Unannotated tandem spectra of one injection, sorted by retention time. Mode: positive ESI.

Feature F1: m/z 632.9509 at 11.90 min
#Ion m/z	rel. int.
117.097	5000
133.089	2805
158.967	6675
226.954	10000
389.261	2693
395.254	4683
438.288	4253
439.282	2578
467.317	3643
477.305	2761
504.328	2874
554.378	3167
569.371	2444
631.402	6514

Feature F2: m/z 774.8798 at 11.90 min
#Ion m/z	rel. int.
117.096	5529
395.254	5731
424.276	6128
447.296	4926
453.295	5128
467.310	5101
482.318	5470
511.330	4740
525.350	4740
540.358	5758
725.496	6547
725.835	10000
726.165	7729
737.504	6407

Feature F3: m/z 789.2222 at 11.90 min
#Ion m/z	rel. int.
117.095	6191
388.245	6707
389.251	5697
409.268	7980
438.293	6848
446.287	6848
467.309	7183
475.314	5557
496.333	7183
504.329	10000
533.348	9230
562.372	5833
591.389	5833
725.496	7323

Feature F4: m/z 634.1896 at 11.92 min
#Ion m/z	rel. int.
87.048	7558
90.983	7518
117.095	9473
158.968	10000
226.954	9615
446.289	6527
461.294	7909
467.305	8691
489.335	6918
496.335	6595
505.342	6385
511.339	7309
554.880	6527
631.403	6385

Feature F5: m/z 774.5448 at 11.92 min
#Ion m/z	rel. int.
99.086	5098
117.096	6155
175.138	4913
395.255	5720
409.270	5057
424.273	7864
438.294	5652
453.297	5250
467.309	6371
482.315	6841
511.338	6383
725.499	8780
725.834	10000
726.164	5367

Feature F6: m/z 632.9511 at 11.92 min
#Ion m/z	rel. int.
158.969	7528
226.956	10000
359.220	4983
380.240	5122
395.257	5370
490.308	4983
496.335	5335
496.834	5230
519.335	5831
525.354	5758
554.373	7563
584.390	6927
630.415	6851
631.401	10000

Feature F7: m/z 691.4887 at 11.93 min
#Ion m/z	rel. int.
117.096	10000
175.137	5806
233.178	4722
446.288	4116
467.316	4116
475.309	4697
497.324	4395
504.332	6011
562.374	4949
584.389	4646
591.390	4749
688.963	7754
689.205	8257
689.462	9922

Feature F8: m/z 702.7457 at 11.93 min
#Ion m/z	rel. int.
99.085	6235
115.083	4673
117.096	6514
133.091	6792
157.128	5454
175.138	10000
226.956	9570
438.296	4673
467.308	6113
489.321	6113
505.323	4622
699.464	4519
699.962	6943
700.460	5605

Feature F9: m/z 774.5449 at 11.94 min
#Ion m/z	rel. int.
117.095	10000
175.137	6658
395.256	8959
424.276	9447
438.289	7529
447.294	8427
453.296	9198
482.316	8289
496.330	7450
511.337	8959
540.360	6498
725.496	9416
725.839	8438
726.169	9612

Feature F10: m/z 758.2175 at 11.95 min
#Ion m/z	rel. int.
117.096	9375
175.137	8657
186.128	6436
409.272	7520
438.289	7852
447.292	6543
460.302	10000
467.310	6636
505.333	6855
518.343	8345
563.379	9521
621.418	7480
737.503	7168
755.187	9302

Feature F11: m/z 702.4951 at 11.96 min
#Ion m/z	rel. int.
99.086	6391
117.095	7172
133.089	5428
157.128	6570
226.955	10000
467.309	6518
496.337	5946
511.336	5402
519.339	4936
526.340	5480
563.374	6079
621.418	5350
698.956	7224
699.459	5610

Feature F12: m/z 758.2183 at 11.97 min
#Ion m/z	rel. int.
117.096	7612
175.136	5879
233.178	6309
373.240	5840
402.263	6401
431.279	6162
438.288	6865
447.296	5947
460.301	10000
460.803	5962
467.308	8682
489.323	7505
505.335	6641
679.457	8066

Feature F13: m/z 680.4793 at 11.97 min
#Ion m/z	rel. int.
81.037	3237
117.096	4697
453.290	3313
497.321	4043
526.851	3010
555.366	3572
666.946	3313
677.213	3525
677.404	10000
677.950	7510
678.201	7993
678.407	5547
678.455	6841
678.697	4363

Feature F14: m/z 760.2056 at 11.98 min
#Ion m/z	rel. int.
117.097	6071
186.128	5868
402.262	5656
409.271	5962
431.283	6675
433.279	5591
438.294	8159
447.293	5591
460.304	6061
467.314	7249
489.324	6952
496.334	10000
518.347	8055
525.351	6299

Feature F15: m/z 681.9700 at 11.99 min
#Ion m/z	rel. int.
115.081	8366
117.095	10000
417.265	9180
439.274	7551
446.287	7517
468.296	7585
475.307	8756
504.336	7941
511.333	9254
569.373	8224
613.409	7976
678.702	8649
679.457	9644
680.460	9361

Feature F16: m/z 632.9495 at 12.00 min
#Ion m/z	rel. int.
226.954	9175
409.269	10000
435.257	7295
438.290	6147
447.298	7842
461.292	6650
467.308	8213
496.331	6123
525.358	6948
525.852	6904
554.374	7432
577.376	7686
583.393	6055
631.414	9404

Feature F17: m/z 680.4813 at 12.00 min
#Ion m/z	rel. int.
115.080	5762
117.096	7603
175.138	7451
417.267	4126
497.322	4678
526.341	5132
621.419	4221
677.209	7227
677.408	10000
677.450	8193
677.715	4297
677.963	8364
678.203	6558
678.454	6387

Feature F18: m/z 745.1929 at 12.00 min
#Ion m/z	rel. int.
175.137	3436
409.271	4568
438.289	4842
447.292	4148
467.311	4647
467.813	3892
496.333	4601
505.333	4017
563.378	3530
679.459	4677
725.500	10000
725.831	9598
726.168	6482
737.498	4833

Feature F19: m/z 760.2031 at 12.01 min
#Ion m/z	rel. int.
117.096	6232
373.240	4547
409.271	6741
431.284	6407
438.290	10000
447.295	4431
460.303	8922
467.312	8452
489.323	5423
496.333	5595
496.834	4384
679.462	4957
723.489	5098
737.500	5021

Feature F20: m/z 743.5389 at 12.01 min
#Ion m/z	rel. int.
117.096	4495
389.252	4827
409.268	4761
438.288	4678
447.295	5674
467.310	5732
496.332	5151
679.460	5068
725.495	6812
725.835	6519
726.164	4507
740.175	5386
740.509	10000
740.844	5015

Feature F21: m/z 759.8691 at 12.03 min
#Ion m/z	rel. int.
117.095	9086
380.250	8024
402.262	9575
409.272	7391
431.279	10000
438.288	8513
460.303	8552
467.310	8399
489.323	8073
496.334	6902
505.338	7540
518.343	9427
723.487	7530
737.500	8399

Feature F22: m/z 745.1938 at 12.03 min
#Ion m/z	rel. int.
117.096	6642
380.246	5839
409.268	9019
438.290	8106
447.292	7135
467.311	8888
496.331	7209
496.835	5477
525.353	7655
679.458	7686
725.497	8442
725.829	10000
726.166	5328
737.503	6459

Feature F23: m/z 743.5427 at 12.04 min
#Ion m/z	rel. int.
117.095	7041
389.253	7407
409.267	8540
438.290	9102
447.293	9546
467.311	8037
496.332	10000
505.335	6714
525.352	8120
563.379	9756
679.458	7959
725.501	7148
737.503	9722
740.503	9380

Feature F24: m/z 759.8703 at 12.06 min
#Ion m/z	rel. int.
117.095	8060
175.137	6362
402.258	6881
409.267	6425
431.282	9781
438.290	10000
447.296	6234
460.302	6903
467.310	8953
489.324	8484
496.333	7750
518.346	7700
525.349	7095
737.502	6462

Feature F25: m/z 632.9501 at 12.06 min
#Ion m/z	rel. int.
117.096	5547
226.955	7686
409.277	7705
432.267	5435
438.290	8398
447.294	7803
467.308	10000
496.331	9980
496.840	4836
505.330	4836
519.334	5547
525.350	9346
548.353	7339
554.366	6973

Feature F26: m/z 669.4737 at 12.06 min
#Ion m/z	rel. int.
117.095	1704
226.956	2676
410.258	1638
438.289	2015
463.290	1980
497.322	1992
504.326	1848
665.959	4702
666.210	9360
666.458	10000
666.710	6963
666.949	4763
667.199	4607
667.443	3809

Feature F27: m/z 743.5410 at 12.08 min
#Ion m/z	rel. int.
117.095	5728
380.247	6030
389.253	6343
409.270	8550
438.289	10000
447.295	7842
467.310	9443
496.331	7749
505.334	6313
525.353	5566
563.375	6475
621.417	6074
679.459	7563
737.499	6338

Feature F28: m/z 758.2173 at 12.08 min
#Ion m/z	rel. int.
117.096	10000
175.137	8174
389.253	7114
409.270	7603
431.282	8931
433.278	7417
438.288	9683
447.295	7373
460.302	9766
467.313	7378
547.362	6978
665.443	6948
679.463	6792
723.488	7061

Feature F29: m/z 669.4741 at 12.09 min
#Ion m/z	rel. int.
117.096	2343
133.090	1732
226.953	2437
417.265	2588
482.313	2021
577.385	1744
584.384	1782
665.955	5820
666.209	8657
666.454	10000
666.708	6089
666.956	4062
667.199	2683
667.441	5156

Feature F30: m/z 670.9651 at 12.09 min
#Ion m/z	rel. int.
117.095	5677
175.136	10000
388.247	6712
424.273	7482
439.282	7931
446.286	7390
468.305	7183
475.308	8439
504.332	7088
519.344	6429
526.343	6638
584.388	5810
667.442	5755
669.434	6616

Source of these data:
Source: Mus musculus
Acquired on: impact
Time: day 24 post-infection
Infection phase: post
Health: Chagas disease (infected)
Latitude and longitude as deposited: 32.84 N, 117.26 W
Method: LC-MS C18 positive ESI, maXis Impact
Treatment: Trypanosoma cruzi infection (CL+Luc)
Material: feces
Extract: 50% methanol
